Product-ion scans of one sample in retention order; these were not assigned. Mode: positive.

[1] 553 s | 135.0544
m/e | Abund
:-: | :-:
135.0534 | 100.0
106.0648 | 30.6

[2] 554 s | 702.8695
m/e | Abund
:-: | :-:
226.9515 | 100.0
158.9678 | 33.5
566.8873 | 24.2
700.6652 | 14.9
90.9778 | 14.7
362.9309 | 14.7
411.7595 | 14.4
672.7004 | 13.8
689.9040 | 13.8
430.9156 | 12.7
226.9274 | 12.2
699.4830 | 12.2
700.4441 | 12.2
360.3461 | 11.8
700.3073 | 11.6
524.3490 | 11.3
634.5283 | 11.3
678.1379 | 11.1

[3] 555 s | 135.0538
m/e | Abund
:-: | :-:
135.0525 | 100.0
121.0907 | 12.2
104.1398 | 10.1
91.9706 | 9.8
102.0920 | 9.8

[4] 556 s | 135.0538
m/e | Abund
:-: | :-:
135.0519 | 100.0
90.9760 | 29.4
115.9639 | 26.2
119.9622 | 22.5

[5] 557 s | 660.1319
m/e | Abund
:-: | :-:
286.8614 | 100.0
277.1755 | 63.8
629.4641 | 57.8
158.9698 | 54.3
409.2673 | 50.9
176.1394 | 49.1
304.2483 | 47.4
344.9153 | 45.7
306.2045 | 43.1
456.8357 | 43.1
153.0538 | 42.2
277.1429 | 42.2
495.4126 | 42.2
658.5362 | 42.2
252.8811 | 41.4
324.2075 | 41.4
410.2680 | 41.4
551.3257 | 40.5

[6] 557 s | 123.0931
m/e | Abund
:-: | :-:
123.0931 | 100.0
105.9503 | 89.8
107.0689 | 87.2

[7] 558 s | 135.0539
m/e | Abund
:-: | :-:
135.0535 | 100.0
114.8958 | 17.0
93.9461 | 14.5
121.0878 | 14.5
124.0418 | 12.6
81.0081 | 4.7
103.9922 | 3.1

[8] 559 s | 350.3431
m/e | Abund
:-: | :-:
350.3411 | 100.0
135.1190 | 20.9
90.9779 | 17.1
212.1947 | 15.3
212.8441 | 14.5
225.2112 | 14.5
210.2147 | 14.2
158.9608 | 13.6
240.2340 | 13.6
279.2410 | 13.6
307.1133 | 13.3
153.1398 | 12.4
348.3068 | 12.1
303.3018 | 11.2
171.1963 | 10.6
228.1998 | 10.6
177.1650 | 10.3
348.2029 | 10.3

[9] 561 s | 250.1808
m/e | Abund
:-: | :-:
250.1799 | 100.0
189.0095 | 39.0
184.0577 | 30.5

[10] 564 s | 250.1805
m/e | Abund
:-: | :-:
250.1783 | 100.0
90.9777 | 17.2

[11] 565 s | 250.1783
m/e | Abund
:-: | :-:
250.1784 | 100.0
239.0389 | 26.7
237.1086 | 20.7
210.9762 | 5.2

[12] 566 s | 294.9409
m/e | Abund
:-: | :-:
158.9639 | 100.0
226.9520 | 95.3
90.9758 | 58.6
90.9889 | 28.7
226.9807 | 27.3
227.9556 | 24.0
293.1380 | 22.0
158.9877 | 13.3
105.9477 | 12.0
169.0244 | 11.3

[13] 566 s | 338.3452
m/e | Abund
:-: | :-:
338.3461 | 100.0
114.0948 | 58.8
229.0379 | 53.5
191.1781 | 46.5
247.2690 | 43.8
137.0930 | 42.1
188.0914 | 42.1
233.2256 | 39.5
83.0883 | 36.0
170.1537 | 36.0
251.1371 | 33.3
270.9701 | 31.6
97.1003 | 21.9
313.7983 | 21.9
321.3724 | 15.8
204.8988 | 5.3

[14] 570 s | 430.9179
m/e | Abund
:-: | :-:
226.9502 | 100.0
158.9650 | 18.2
90.9769 | 16.5
388.3577 | 8.5
175.7903 | 8.3
226.8548 | 7.3
362.9275 | 7.2
428.0962 | 7.2
413.2686 | 7.0
159.9671 | 6.8
339.3613 | 6.8
376.3218 | 6.6
226.2770 | 6.5
308.3645 | 6.5
429.3207 | 6.5
163.9230 | 6.0
226.9865 | 6.0
294.9420 | 5.8

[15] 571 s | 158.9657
m/e | Abund
:-: | :-:
90.9763 | 100.0
158.9637 | 11.4
117.9594 | 5.2

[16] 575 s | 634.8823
m/e | Abund
:-: | :-:
226.9541 | 100.0
430.9159 | 75.9
632.4442 | 58.7
158.9663 | 50.2
362.9265 | 44.0
498.9164 | 33.9
633.3672 | 26.5
370.9837 | 24.5
554.1733 | 22.6
209.1004 | 21.8
160.0032 | 21.0
543.9208 | 19.5
197.9897 | 18.7
405.0237 | 17.9
500.8903 | 17.9
297.2192 | 16.7
363.9307 | 16.7
320.8749 | 16.3

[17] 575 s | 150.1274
m/e | Abund
:-: | :-:
150.1283 | 100.0
80.9453 | 29.4
135.1028 | 21.9

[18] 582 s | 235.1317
m/e | Abund
:-: | :-:
235.1331 | 100.0
220.8957 | 16.1
226.5897 | 13.9
119.1751 | 11.7
196.1835 | 5.9

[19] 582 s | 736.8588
m/e | Abund
:-: | :-:
226.9517 | 100.0
362.9281 | 46.1
698.9723 | 26.5
705.9778 | 26.5
728.9972 | 23.9
734.7004 | 20.3
699.4943 | 19.9
604.3322 | 19.6
724.6112 | 19.3
367.0452 | 18.6
723.6532 | 18.6
705.4833 | 18.3
706.8452 | 18.0
723.8779 | 18.0
698.4837 | 17.0
722.4552 | 17.0
406.3311 | 16.7
699.5354 | 16.7

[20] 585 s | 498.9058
m/e | Abund
:-: | :-:
226.9511 | 100.0
158.9655 | 41.1
362.9267 | 23.7
496.9484 | 10.2
464.2308 | 9.8
90.9778 | 9.5
161.8976 | 9.1
295.1920 | 8.8
430.9087 | 8.6
497.3386 | 8.6
294.9251 | 8.4
388.3153 | 8.3
496.8376 | 8.3
193.2354 | 7.9
269.1859 | 7.9
292.9818 | 7.7
155.0058 | 7.6
241.0448 | 7.6

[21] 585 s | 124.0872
m/e | Abund
:-: | :-:
124.0878 | 100.0
90.8999 | 31.2
83.0612 | 20.6
105.9571 | 18.8
105.9691 | 15.1
121.9787 | 10.6
105.9614 | 9.6

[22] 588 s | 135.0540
m/e | Abund
:-: | :-:
135.0528 | 100.0
121.0864 | 35.0
112.0037 | 23.8

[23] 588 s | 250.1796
m/e | Abund
:-: | :-:
250.1791 | 100.0
105.9091 | 33.3
187.0513 | 28.1

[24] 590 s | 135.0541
m/e | Abund
:-: | :-:
121.0887 | 100.0
79.7277 | 18.2

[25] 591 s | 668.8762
m/e | Abund
:-: | :-:
226.9537 | 100.0
362.9336 | 78.4
158.9622 | 53.8
639.9353 | 36.8
283.2685 | 33.3
235.1622 | 31.6
609.4066 | 30.4
360.3309 | 29.2
162.9422 | 28.1
497.3971 | 27.5
656.4321 | 26.3
430.9199 | 25.7
665.9647 | 25.7
75.9986 | 24.6
268.8601 | 24.6
420.8859 | 24.6
605.9158 | 24.6
120.9815 | 24.0

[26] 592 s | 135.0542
m/e | Abund
:-: | :-:
135.0536 | 100.0
121.0865 | 15.1
126.8838 | 13.9
87.8913 | 11.9
107.0728 | 7.9

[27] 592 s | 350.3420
m/e | Abund
:-: | :-:
350.3447 | 100.0
118.1024 | 29.9
121.1062 | 28.8
85.0305 | 28.3
107.0687 | 27.2
186.1766 | 26.1
322.3188 | 25.0
145.9290 | 22.3
109.1013 | 21.7
149.1371 | 21.7
142.1221 | 21.2
315.2488 | 20.7
321.3170 | 20.7
219.2104 | 19.0
224.1973 | 17.9
156.1371 | 17.4
198.1825 | 17.4
317.9808 | 16.3

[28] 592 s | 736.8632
m/e | Abund
:-: | :-:
226.9511 | 100.0
430.9125 | 57.8
294.9377 | 40.6
158.9631 | 39.5
726.0873 | 38.3
688.8068 | 31.7
699.9804 | 30.0
677.2313 | 29.4
698.5026 | 28.9
362.9357 | 27.8
393.9049 | 26.7
348.3583 | 26.1
705.4469 | 25.6
451.3041 | 24.4
729.7737 | 24.4
227.9549 | 23.9
692.1306 | 23.9
231.1534 | 23.3

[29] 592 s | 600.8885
m/e | Abund
:-: | :-:
226.9481 | 100.0
362.9325 | 66.7
158.9615 | 55.3
400.2539 | 43.2
257.8353 | 42.4
533.3542 | 42.4
599.3779 | 40.9
487.2559 | 37.9
498.9017 | 37.9
349.0639 | 37.1
458.3068 | 36.4
90.9740 | 34.8
259.9153 | 34.8
597.8937 | 34.8
162.9395 | 32.6
430.9130 | 31.8
409.2769 | 30.3
492.8298 | 30.3

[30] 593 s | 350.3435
m/e | Abund
:-: | :-:
350.3457 | 100.0
100.9264 | 18.5
221.2273 | 16.9
104.0126 | 16.2
121.1002 | 14.3
80.9491 | 13.6
184.8880 | 13.3
332.1964 | 13.3
168.1385 | 13.0
151.1459 | 12.3
322.3147 | 12.0
329.9744 | 12.0
325.3339 | 11.7
333.3187 | 11.4
311.1112 | 11.0
320.8688 | 10.7
321.3144 | 10.4
114.0851 | 9.7

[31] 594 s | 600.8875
m/e | Abund
:-: | :-:
226.9520 | 100.0
362.9296 | 65.8
158.9657 | 45.6
430.9051 | 43.6
220.7425 | 42.9
97.9889 | 34.9
243.9048 | 34.9
600.8962 | 34.9
498.9157 | 34.2
176.9328 | 33.5
311.2621 | 32.9
360.3363 | 32.9
422.8567 | 32.2
447.2972 | 32.2
568.8032 | 32.2
595.8754 | 32.2
227.9634 | 31.5
364.9190 | 31.5

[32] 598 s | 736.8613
m/e | Abund
:-: | :-:
226.9520 | 100.0
430.9070 | 47.3
271.9018 | 42.0
276.9228 | 42.0
158.9633 | 38.2
351.3498 | 37.4
407.3284 | 36.6
733.7024 | 34.4
174.9404 | 33.6
303.2984 | 32.1
498.8892 | 32.1
600.8649 | 32.1
435.1930 | 31.3
258.8907 | 30.5
362.9339 | 30.5
397.8390 | 29.8
575.4519 | 29.8
733.4384 | 29.8

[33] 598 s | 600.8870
m/e | Abund
:-: | :-:
226.9511 | 100.0
339.8000 | 71.9
565.7034 | 50.9
178.8766 | 46.5
566.8855 | 44.7
298.9257 | 39.5
106.9496 | 32.4
407.3324 | 31.6
547.4330 | 31.6
295.9348 | 29.8
124.8424 | 29.0
536.3034 | 29.0
213.1577 | 28.1
505.3424 | 28.1
330.2588 | 27.2
386.8246 | 27.2
158.9658 | 22.8
599.2474 | 14.0

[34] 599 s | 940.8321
m/e | Abund
:-: | :-:
226.9530 | 100.0
897.3673 | 62.0
925.4366 | 59.5
793.0606 | 48.8
294.9468 | 47.1
886.0949 | 47.1
486.3090 | 43.8
742.7322 | 43.0
534.8260 | 41.3
433.7586 | 40.5
90.9798 | 38.0
936.6818 | 36.4
904.5969 | 33.9
288.9297 | 33.1
658.6258 | 32.2
674.8486 | 32.2
262.9192 | 31.4
893.2492 | 31.4

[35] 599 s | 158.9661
m/e | Abund
:-: | :-:
90.9754 | 100.0
145.0129 | 59.3
146.0110 | 33.1
117.9622 | 26.7
136.0094 | 26.7
128.0225 | 26.2
116.9663 | 25.6
144.0040 | 23.3
110.0049 | 22.1
158.9656 | 21.5
118.9622 | 18.6
140.9629 | 16.3
83.1104 | 14.5
91.0975 | 9.3

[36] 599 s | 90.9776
m/e | Abund
:-: | :-:
88.0231 | 100.0
79.0174 | 39.0
89.0026 | 13.5
79.9979 | 13.2
89.0251 | 12.1
78.8794 | 11.3
90.9760 | 9.5

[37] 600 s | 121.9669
m/e | Abund
:-: | :-:
121.9673 | 100.0
116.0410 | 31.5
88.0239 | 30.5
82.0279 | 28.1
102.0340 | 26.1
103.9569 | 24.6
111.0462 | 22.7
101.0120 | 22.2
116.9727 | 18.2
100.8681 | 9.4

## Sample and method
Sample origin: Homo sapiens
Mass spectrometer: maXis
Clinical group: healthy
Extract: ethanol-water (1:1)
Method: C18 reverse phase, ESI positive, maXis
Material: hand skin swab
Project: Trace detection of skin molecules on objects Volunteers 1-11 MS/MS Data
